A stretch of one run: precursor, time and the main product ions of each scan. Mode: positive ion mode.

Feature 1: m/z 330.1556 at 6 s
313.1699[999] | 312.1100[359] | 186.0673[242] | 295.0621[155] | 207.0697[126] | 169.0881[115] | 253.0770[109] | 244.8583[103] | 272.1232[92] | 285.1522[73] |
211.1721[72] | 271.0956[66] | 270.2686[66] | 254.0565[62] | 284.0928[61] | 145.1414[61] | 155.0981[57] | 256.1061[50] | 288.9422[46] | 235.0901[42] |
153.2024[39] | 184.0677[32] | 215.0595[30] | 137.1269[29] | 267.0688[28] | 183.2005[27] | 141.0278[22] | 185.0427[22]

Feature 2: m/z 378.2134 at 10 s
360.1135[999] | 99.0439[692] | 141.0912[554] | 354.9219[514] | 113.0592[406] | 312.1015[333] | 109.1015[330] | 145.8587[327] | 330.6819[322] | 303.1336[320] |
235.9072[315] | 181.1338[314] | 124.1171[294]

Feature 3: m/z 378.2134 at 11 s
361.1587[999] | 360.1517[809] | 123.0684[415] | 317.9899[397] | 343.0657[395] | 99.0831[352] | 157.1133[339] | 111.1493[246] | 248.0757[203] | 115.1283[166] |
301.9502[164] | 293.1787[152] | 319.2126[124] | 306.1586[120] | 296.9637[117] | 153.1964[108] | 342.0229[106] | 315.1998[98] | 142.1701[97] | 137.1800[97] |
292.0347[92] | 335.2887[92] | 141.0603[92] | 332.1880[91] | 343.8043[87] | 333.1065[87] | 317.3168[84] | 320.1930[83]

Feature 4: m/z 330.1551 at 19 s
313.1327[999] | 312.3300[453] | 186.0853[197] | 169.1400[176] | 207.1182[143] | 295.1347[113] | 253.0665[112] | 267.2278[110] | 269.9274[107] | 256.1373[91] |
272.2661[64] | 244.8246[59] | 285.2574[57] | 183.1911[55] | 287.2268[45] | 288.9761[43] | 197.0925[42] | 198.1422[42] | 123.1071[41] | 294.1226[39] |
155.1279[39] | 138.0945[38] | 255.1509[37] | 235.2494[35] | 145.1830[32] | 270.9275[31] | 258.1612[31] | 301.9968[29]

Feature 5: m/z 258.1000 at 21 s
241.1635[999] | 240.1486[195] | 198.0198[123] | 223.0932[120] | 199.1551[48] | 200.1239[43] | 213.1136[41] | 242.8800[38] | 222.2239[35] | 217.8683[28] |
177.0301[27] | 217.0994[27] | 181.1962[27] | 212.2552[26] | 97.0112[24] | 201.0401[21] | 184.0999[21] | 186.1157[20]

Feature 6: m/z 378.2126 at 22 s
361.1399[999] | 360.2746[948] | 343.2129[368] | 123.0852[293] | 110.9545[265] | 332.2226[254] | 99.1070[224] | 248.1988[224] | 115.1382[220] | 97.0506[196] |
157.0995[190] | 113.0689[183] | 342.3054[169] | 273.1104[159] | 318.1404[153] | 315.2523[147] | 139.1186[147] | 251.1161[142] | 101.1403[133] | 319.3057[120] |
304.9226[108] | 137.0390[105] | 285.2346[99] | 279.0530[97] | 368.6990[91] | 306.2629[90] | 336.9480[87] | 333.2015[87]

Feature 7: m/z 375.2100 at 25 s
357.1151[999] | 358.2346[934] | 375.2112[494] | 316.9913[284] | 315.0593[237] | 333.0686[169] | 331.2628[155] | 319.0282[154] | 197.1257[136] | 340.2036[124] |
287.0428[117] | 274.9793[116] | 316.0826[115] | 301.2279[109] | 329.2190[109] | 312.1706[91] | 277.1124[89] | 347.2364[89] | 204.9850[87] | 123.0009[82] |
255.0885[81] | 339.1825[77] | 313.0845[77] | 311.2507[76] | 290.8871[68] | 334.7661[65] | 203.1389[60] | 243.0758[52]

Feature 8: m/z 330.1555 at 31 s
313.1600[999] | 312.0798[349] | 186.0939[181] | 295.1361[171] | 207.1630[147] | 253.0867[130] | 145.1411[96] | 267.0654[76] | 270.1190[56] | 256.1253[56] |
271.0594[49] | 227.1376[48] | 314.1521[37] | 242.0500[37] | 269.1805[36] | 225.2634[35] | 286.9803[33] | 258.0976[30] | 185.0201[29] | 205.1035[29] |
272.2187[26] | 213.0704[25] | 113.1123[25] | 109.0991[24] | 255.2928[24] | 211.1276[23] | 214.2438[22] | 157.1415[20]

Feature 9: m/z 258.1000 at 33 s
241.1472[999] | 223.1124[216] | 240.2466[195] | 212.2029[83] | 213.1356[63] | 216.1335[47] | 170.1477[32] | 180.1518[26] | 226.2085[23] | 182.9107[23] |
186.0777[21] | 110.0748[20]

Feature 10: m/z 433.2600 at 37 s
415.1935[999] | 416.2692[797] | 322.9667[386] | 275.1357[313] | 373.1104[305] | 375.0688[284] | 289.1913[225] | 389.0120[207] | 335.0315[190] | 319.1048[180] |
313.1129[180] | 320.8488[169] | 345.0579[169] | 371.1658[162] | 141.1189[150] | 390.1481[144] | 397.1914[139] | 398.3861[114] | 348.9221[113] | 127.1543[108] |
277.1769[100] | 303.1396[95] | 123.0878[95] | 376.0552[93] | 428.7791[88] | 307.3117[84] | 356.2297[83] | 348.0759[81]

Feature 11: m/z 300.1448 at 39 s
283.0925[999] | 282.1975[635] | 254.2706[107] | 264.1340[104] | 168.0224[93] | 242.1284[89] | 200.1080[56] | 256.1363[56] | 265.0981[53] | 236.9892[36] |
281.3231[34] | 181.1009[33] | 225.1883[31] | 201.1382[31] | 211.1305[27] | 195.1692[26] | 109.0522[25] | 262.0074[24] | 239.8500[22] | 226.2440[22] |
240.9447[21] | 243.0160[21] | 210.1612[20]

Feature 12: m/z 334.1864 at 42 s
317.1405[999] | 169.1350[341] | 316.1894[320] | 299.1312[290] | 101.0847[280] | 97.0561[263] | 167.0262[202] | 171.1735[200] | 109.1442[190] | 149.1140[190] |
113.0951[159] | 334.1862[150] | 274.2572[106] | 141.1284[92] | 257.2473[90] | 155.1506[80] | 139.1222[73] | 157.0867[73] | 290.1416[73] | 241.1497[62] |
183.0400[60] | 271.2396[59] | 153.1931[55] | 204.1959[54] | 267.0514[51] | 165.1377[50] | 292.2056[50] | 275.1285[49]

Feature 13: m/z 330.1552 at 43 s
313.1647[999] | 312.2195[326] | 186.2227[226] | 207.0018[182] | 169.1322[173] | 295.1849[145] | 253.0722[117] | 145.1244[115] | 270.1085[111] | 284.3135[74] |
267.0958[67] | 286.8511[62] | 299.2196[61] | 124.0850[61] | 256.1034[57] | 272.2397[54] | 281.0711[51] | 138.0396[50] | 211.0188[48] | 288.0800[47] |
238.1317[47] | 244.9990[47] | 271.0402[45] | 183.0492[40] | 99.1291[38] | 197.2082[36] | 195.0620[36] | 255.1997[35]

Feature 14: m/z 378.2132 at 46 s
360.1781[999] | 361.1082[939] | 99.0291[462] | 318.1587[437] | 343.1812[398] | 115.0995[346] | 293.0396[327] | 97.1018[309] | 334.0285[301] | 248.1610[295] |
113.1203[277] | 111.0780[187] | 125.0780[159] | 316.2829[143] | 320.9364[133] | 170.0007[130] | 108.8851[101] | 171.1083[100] | 155.0837[100] | 361.8580[99] |
337.0614[94] | 274.2199[92] | 140.9939[91] | 290.9685[88] | 290.1184[86] | 304.3245[85] | 265.1743[83] | 159.1758[82]

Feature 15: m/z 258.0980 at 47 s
241.2175[999] | 240.2210[196] | 212.0715[76] | 200.1331[57] | 213.1195[46] | 223.1010[45] | 217.0239[40] | 186.0576[38] | 199.1445[36] | 198.2286[33] |
194.9507[26] | 173.1276[23] | 221.0107[21]

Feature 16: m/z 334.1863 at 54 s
317.1152[999] | 97.1173[368] | 101.0394[358] | 171.1538[325] | 115.1067[299] | 113.0664[296] | 169.1329[199] | 316.1256[199] | 149.0789[186] | 299.1886[170] |
257.2295[166] | 99.1349[153] | 141.0657[141] | 157.0799[139] | 166.9659[128] | 111.0774[126] | 274.7273[122] | 109.1105[117] | 123.1179[117] | 204.1866[111] |
145.1202[99] | 95.1052[92] | 267.1886[91] | 288.3328[77] | 187.0525[71] | 183.1975[70] | 125.1370[70] | 131.1211[66]

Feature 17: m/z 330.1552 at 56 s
313.1451[999] | 312.2052[212] | 295.2038[147] | 186.1130[141] | 269.9643[127] | 253.2750[115] | 207.1620[89] | 245.0764[77] | 285.1082[69] | 169.1166[67] |
271.0031[59] | 284.0995[55] | 258.1205[51] | 272.2108[48] | 255.0354[46] | 137.1537[42] | 156.9987[37] | 197.1131[36] | 256.2518[36] | 285.9773[36] |
288.9857[36] | 249.1841[31] | 185.2136[31] | 183.1139[30] | 296.3193[29] | 225.1230[29] | 242.1666[29] | 171.0866[23]

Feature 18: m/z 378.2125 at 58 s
378.2101[999] | 361.1452[824] | 360.2071[681] | 318.9415[234] | 318.0420[216] | 114.9818[199] | 293.1812[198] | 315.0650[195] | 337.2487[170] | 320.1235[163] |
113.0831[159] | 95.0921[127] | 97.0696[118] | 336.2377[116] | 110.9913[111] | 347.9175[91] | 343.1669[91] | 335.0750[88] | 125.0053[87] | 84.8860[85] |
123.0696[85] | 332.1779[81] | 181.0839[79] | 157.1252[78] | 109.1282[76] | 292.0568[74] | 281.9857[72] | 256.1201[71]

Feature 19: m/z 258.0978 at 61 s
241.1057[999] | 240.0394[224] | 223.1371[107] | 213.1470[54] | 198.0859[43] | 214.2283[35] | 183.2042[35] | 200.0493[28] | 201.1821[22]

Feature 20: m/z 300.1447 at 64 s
283.1321[999] | 282.1898[469] | 265.1656[116] | 264.0759[72] | 258.8551[50] | 240.2635[49] | 267.2467[48] | 255.1556[44] | 242.1867[43] | 229.0913[38] |
153.1123[33] | 90.0953[32] | 214.9799[30] | 212.1537[30] | 241.0716[29] | 194.2276[29] | 166.0854[24] | 254.2785[24] | 205.0074[23] | 218.2581[21]

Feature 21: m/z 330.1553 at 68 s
313.1198[999] | 312.2203[216] | 186.1395[174] | 253.1399[145] | 295.0586[114] | 207.1516[113] | 270.0636[90] | 271.0237[86] | 311.3733[78] | 294.0018[77] |
272.2947[75] | 283.9483[64] | 183.1469[61] | 169.1201[57] | 245.0007[56] | 268.2046[55] | 256.2437[52] | 267.0872[50] | 255.2068[47] | 286.0855[44] |
300.0582[44] | 277.3277[42] | 182.1623[42] | 138.0984[41] | 197.1028[36] | 224.9390[36] | 259.0994[35] | 213.1867[34]

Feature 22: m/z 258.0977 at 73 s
241.1256[999] | 240.1193[260] | 198.1994[73] | 213.2119[51] | 199.0549[49] | 216.1183[47] | 223.0437[44] | 200.0959[35] | 184.0360[31] | 222.1562[29] |
214.2543[28] | 229.9805[25] | 230.8175[24] | 177.1023[22] | 196.9099[22]

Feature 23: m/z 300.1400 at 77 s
283.1279[999] | 282.1731[458] | 254.1367[210] | 240.0933[206] | 265.3261[86] | 237.2141[77] | 223.0585[74] | 242.1476[74] | 255.1384[64] | 243.1734[62] |
212.1956[61] | 169.1186[51] | 167.1830[51] | 218.0677[41] | 179.2023[37] | 209.0360[37] | 101.0829[37] | 257.8820[36] | 252.7754[33] | 197.1369[29] |
142.0271[29] | 139.1285[28] | 236.1806[27] | 215.0567[27] | 171.9810[26] | 224.1579[25] | 183.2238[25] | 81.0909[22]

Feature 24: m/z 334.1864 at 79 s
317.1219[999] | 101.1183[330] | 169.0716[330] | 97.1323[310] | 171.0934[300] | 316.2017[273] | 299.2471[271] | 115.0224[226] | 157.0421[222] | 113.0668[220] |
141.1379[195] | 167.0681[192] | 99.0564[191] | 149.1179[133] | 111.0505[132] | 257.1036[125] | 274.1316[111] | 155.0683[99] | 138.9861[96] | 243.0282[88] |
204.1456[81] | 123.0728[79] | 125.0636[79] | 271.1433[69] | 275.0296[58] | 173.1804[57] | 275.8665[55] | 183.2263[52]

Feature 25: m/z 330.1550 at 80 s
313.2049[999] | 312.2083[263] | 186.0820[149] | 270.2898[118] | 295.2145[116] | 267.1839[110] | 253.1555[97] | 207.1196[89] | 284.1271[55] | 211.2496[52] |
271.1641[49] | 311.1866[46] | 299.1330[43] | 181.0401[43] | 144.9229[42] | 256.2387[42] | 255.1472[40] | 78.9749[38] | 307.6661[36] | 251.1517[36] |
302.2408[35] | 294.2954[33] | 225.2485[33] | 165.1024[33] | 285.1736[32] | 111.0162[32] | 123.0831[31] | 245.0970[31]

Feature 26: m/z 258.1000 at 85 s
241.1618[999] | 240.1160[242] | 223.0632[114] | 216.8455[75] | 226.2000[66] | 213.1843[49] | 215.0428[46] | 198.0631[42] | 113.1064[38] | 221.9922[37] |
212.2471[27] | 183.2125[23] | 216.0435[21] | 93.1176[20]

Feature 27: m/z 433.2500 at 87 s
416.3049[999] | 415.1913[893] | 373.0454[420] | 375.2324[375] | 323.0312[295] | 320.9248[288] | 370.9126[262] | 389.1274[181] | 397.1201[154] | 289.2591[142] |
345.2791[133] | 271.1971[124] | 374.0532[119] | 429.1926[105] | 391.2064[98] | 141.1181[96] | 398.2238[96] | 275.1822[91] | 356.1985[91] | 382.3261[84] |
349.1914[83] | 351.0556[79] | 279.0639[76] | 333.0544[73] | 320.1229[73] | 348.0829[71] | 387.4485[70] | 303.1366[66]

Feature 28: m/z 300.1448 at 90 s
283.1602[999] | 282.2563[540] | 212.2331[104] | 254.2352[100] | 256.2260[81] | 283.8904[79] | 265.3267[70] | 256.9037[61] | 222.1350[60] | 168.1463[59] |
214.9167[53] | 270.2123[50] | 225.2294[50] | 272.2823[50] | 226.2208[46] | 199.0683[44] | 255.1839[44] | 195.1490[43] | 240.9969[39] | 210.2179[39] |
264.1613[38] | 196.1582[36] | 240.0578[34] | 163.0108[30] | 186.0323[27] | 183.1740[26] | 191.0640[26] | 237.1790[25]

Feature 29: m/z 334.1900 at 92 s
317.2482[999] | 101.0777[713] | 97.1037[656] | 171.1324[625] | 299.0953[443] | 115.1172[427] | 109.1186[351] | 169.0876[322] | 113.1239[320] | 157.0795[317] |
334.1944[308] | 149.1038[297] | 167.1210[282] | 111.0899[277] | 99.0622[248] | 257.2251[214] | 123.1171[184] | 125.0241[154] | 131.1755[136] | 139.0861[116] |
274.0404[116] | 204.2417[115] | 173.0854[107] | 275.3068[102] | 271.2110[99] | 141.0342[92] | 259.1441[92] | 243.3089[88]

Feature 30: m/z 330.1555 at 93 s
330.1539[999] | 313.1529[400] | 312.1776[117] | 253.1551[96] | 295.1155[78] | 186.1119[66] | 169.0956[58] | 271.0763[25] | 155.1042[23] | 256.1617[20] |
285.3527[19] | 267.2207[18] | 141.1768[18] | 122.0064[18] | 207.1725[16] | 233.0128[16] | 173.9847[16] | 211.0273[15] | 184.1721[15] | 111.0896[14] |
271.9040[14] | 248.0740[14] | 315.9751[13] | 216.1707[13] | 287.0434[12] | 244.9489[12] | 255.0586[11] | 123.0923[11]

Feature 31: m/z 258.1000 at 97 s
241.1210[999] | 240.1606[209] | 223.0519[180] | 213.1158[96] | 199.0190[51] | 216.1597[40] | 217.1182[38] | 197.9811[36] | 229.0125[27] | 147.1503[26] |
195.0371[24] | 106.0970[21]

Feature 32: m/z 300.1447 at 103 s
283.1680[999] | 282.1606[425] | 254.2267[95] | 259.0578[78] | 265.2000[69] | 241.2397[61] | 168.0753[58] | 215.0601[54] | 264.0331[53] | 283.8274[43] |
153.1189[41] | 237.1232[38] | 128.0248[38] | 154.1622[37] | 121.1505[37] | 241.9698[35] | 258.2625[31] | 268.3265[30] | 257.1506[30] | 224.2474[25] |
255.1265[24] | 280.9393[24] | 246.2111[23] | 240.0708[22] | 171.0479[22] | 273.0626[21]

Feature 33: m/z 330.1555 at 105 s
313.2536[999] | 312.1962[434] | 186.0506[176] | 295.1264[151] | 253.2009[143] | 169.0676[117] | 207.1512[97] | 285.1701[93] | 270.2250[92] | 270.9798[89] |
255.2148[81] | 267.1999[63] | 272.2559[54] | 293.1609[53] | 256.2874[52] | 284.2052[52] | 187.1246[45] | 123.0216[41] | 294.2814[40] | 242.0462[39] |
283.1138[33] | 258.1755[32] | 145.1062[32] | 206.2161[32] | 177.0964[25] | 311.2365[25] | 251.2012[25] | 239.1150[24]

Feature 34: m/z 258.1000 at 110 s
241.2220[999] | 240.1003[103] | 223.1945[77] | 213.2304[60] | 226.1455[27] | 181.9575[22] | 222.2755[21]

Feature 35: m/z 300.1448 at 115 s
283.1400[999] | 282.2063[394] | 254.1783[94] | 240.2368[81] | 255.0847[73] | 256.0637[47] | 240.9536[43] | 268.2853[40] | 283.7425[38] | 126.0916[36] |
257.9980[35] | 226.1554[34] | 241.9354[33] | 168.0320[30] | 265.1193[28] | 139.0661[23] | 239.0587[23] | 170.1626[23] | 179.1943[23] | 122.9955[21] |
259.9697[21] | 264.1060[21] | 225.0181[21] | 202.0566[20]

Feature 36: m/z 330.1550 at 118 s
330.1573[999] | 313.0999[347] | 312.1530[80] | 269.9527[72] | 253.1558[61] | 186.0887[53] | 256.2119[50] | 294.9915[40] | 207.1865[39] | 267.2851[37] |
169.1199[34] | 277.1160[31] | 145.1031[25] | 124.0753[25] | 271.2217[22] | 272.1728[19] | 285.9499[18] | 288.9026[16] | 284.8307[16] | 167.1445[14] |
255.2923[14] | 165.9686[12] | 141.1545[11] | 266.2128[11] | 185.0926[10] | 238.2245[10] | 242.0866[10] | 248.9524[9]

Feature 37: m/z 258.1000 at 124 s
241.1136[999] | 240.2736[203] | 200.0238[38] | 202.1582[34] | 199.2256[29] | 213.0558[24] | 167.9784[24] | 223.1132[24] | 197.0266[22] | 205.1014[22] |
170.2092[21]

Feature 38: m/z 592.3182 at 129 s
575.2863[999] | 529.2664[143] | 583.1038[133] | 557.2907[59] | 574.1420[51] | 323.1770[49] | 235.0682[41] | 279.1278[39] | 367.1492[35] | 583.8842[33] |
473.2828[30] | 191.0430[22]

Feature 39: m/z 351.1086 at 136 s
192.0961[999] | 171.1202[579] | 210.1290[508] | 193.1017[464] | 163.1171[437] | 191.0895[369] | 164.1230[268] | 211.1333[187] | 304.3164[173] | 308.1676[91] |
162.1109[86] | 172.1221[81] | 229.7456[64] | 316.6591[63] | 171.0049[59] | 114.9037[54]

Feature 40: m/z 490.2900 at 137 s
473.2480[999] | 481.0669[702] | 481.8595[121] | 455.2172[86]

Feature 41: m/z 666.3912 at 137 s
649.3041[999] | 631.3053[138] | 657.5690[111]

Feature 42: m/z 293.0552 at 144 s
261.0060[999] | 215.0186[970] | 275.0630[592] | 197.1119[371] | 243.1064[129]

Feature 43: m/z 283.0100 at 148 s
177.1723[999] | 133.0092[899] | 89.0756[538] | 195.0627[267] | 223.1175[144] | 166.0711[143] | 265.1299[119] | 239.2302[112] | 221.2093[108] | 140.1464[48] |
208.2198[31] | 223.9028[29] | 266.1506[23]

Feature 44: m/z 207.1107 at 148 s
121.1481[999] | 189.1943[983] | 137.0047[739] | 175.8810[610] | 142.0902[344] | 142.9111[288] | 172.0078[277] | 171.1283[260] | 122.1458[225] | 113.0955[208] |
149.1893[204] | 99.0830[196] | 161.1447[146] | 151.0370[118] | 109.0905[89]

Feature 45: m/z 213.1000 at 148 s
153.0700[999] | 196.1979[589] | 195.0729[461] | 113.0693[152] | 185.1686[136] | 181.0845[115] | 177.1512[114] | 138.0847[89] | 125.0061[85] | 152.1761[81] |
167.1092[75] | 170.0112[74] | 82.9126[67] | 148.9982[60] | 110.1323[51] | 139.0374[50] | 151.0613[34] | 157.1116[28] | 155.0789[28] | 116.9590[26]

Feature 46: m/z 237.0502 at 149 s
205.0394[999] | 219.1551[559] | 119.0718[292] | 220.0805[190] | 179.1990[160] | 162.1544[124] | 177.2306[113] | 141.1013[109] | 193.1309[105] | 123.0970[59] |
209.1235[55] | 163.1762[53] | 87.1021[43] | 131.1379[38] | 208.1418[37] | 181.0364[31] | 132.0423[31] | 102.9274[24] | 159.1099[20]

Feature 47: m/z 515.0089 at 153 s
186.9957[999] | 268.9991[450] | 104.9923[335]

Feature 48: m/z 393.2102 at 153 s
384.4756[999] | 337.0287[239] | 228.9951[200] | 311.1297[106] | 371.7549[75] | 333.1543[73] | 375.2875[59] | 335.3596[40] | 361.1352[35] | 351.3538[31] |
305.2868[30] | 243.0049[25] | 376.3503[23] | 318.3652[23] | 191.1011[22] | 273.3396[20] | 280.3340[20]

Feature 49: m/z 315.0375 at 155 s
282.9899[999] | 297.2693[98] | 170.0805[54] | 233.2155[48] | 219.0528[35] | 298.1917[32] | 284.0042[28] | 156.1458[27] | 155.1123[26] | 239.1981[26] |
269.2086[25] | 255.2425[23] | 296.3476[23] | 184.1497[22] | 138.0865[21]

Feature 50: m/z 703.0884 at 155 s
382.9969[999] | 350.9865[645] | 621.0146[73] | 538.9846[56]

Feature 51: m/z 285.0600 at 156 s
225.0363[999] | 104.9923[803] | 174.1491[56] | 203.1744[24]

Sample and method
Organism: Homo sapiens
Acquired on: LTQ Velos ETD
Sample: clinical group: reference population, no known metabolic disease; material: cerebrospinal fluid; method: LC-MS/MS lipidomics, positive mode
Dataset: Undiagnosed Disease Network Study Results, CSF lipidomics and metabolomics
